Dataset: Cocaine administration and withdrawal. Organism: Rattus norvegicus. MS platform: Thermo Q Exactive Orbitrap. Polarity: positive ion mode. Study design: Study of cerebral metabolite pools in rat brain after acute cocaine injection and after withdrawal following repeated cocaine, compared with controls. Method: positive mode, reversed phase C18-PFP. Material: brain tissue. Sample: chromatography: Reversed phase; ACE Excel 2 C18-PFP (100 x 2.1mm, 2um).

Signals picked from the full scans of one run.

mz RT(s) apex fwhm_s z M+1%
360.2 245 2.3e4 5 - -
326.1 246 3.7e4 5 - -
604.5 246 2.9e4 3 - -
403.2 246 2.2e4 3 - -
846.9 246 6.8e4 4 1 72
926.9 246 5.3e4 3 - -
845.5 246 5.0e4 4 - -
331.2 246 3.9e4 8 - -
858.4 246 3.9e4 2 - -
919.5 246 3.3e4 3 - -
818.2 246 3.2e4 5 1 43
921.0 246 3.0e4 3 1 62
278.1 246 2.9e4 3 - -
904.0 246 2.6e4 3 - -
907.9 246 5.8e4 3 - -
848.9 246 4.4e4 4 - -
644.3 246 4.4e4 2 1 32
929.0 246 3.8e4 4 1 82
859.4 246 3.6e4 4 - -
895.5 246 3.6e4 1 - -
981.3 246 3.3e4 3 - -
626.7 246 3.3e4 2 1 27
932.1 246 3.2e4 4 - -
976.2 246 2.8e4 2 1 65
995.9 246 2.7e4 4 1 95
853.5 246 2.5e4 3 - -
915.9 247 7.7e4 3 1 69
846.0 247 7.6e4 3 - -
204.2 247 6.6e4 3 - -
436.6 247 6.1e4 3 - -
990.0 247 5.3e4 3 - -
926.3 247 4.9e4 3 1 90
418.1 247 4.2e4 2 - -
646.1 247 4.1e4 2 - -
423.7 247 3.9e4 2 - -
923.7 247 3.6e4 2 - -
955.9 247 3.5e4 3 1 51
910.7 247 3.4e4 3 1 56
925.5 247 2.9e4 3 - -
884.5 247 2.9e4 2 - -
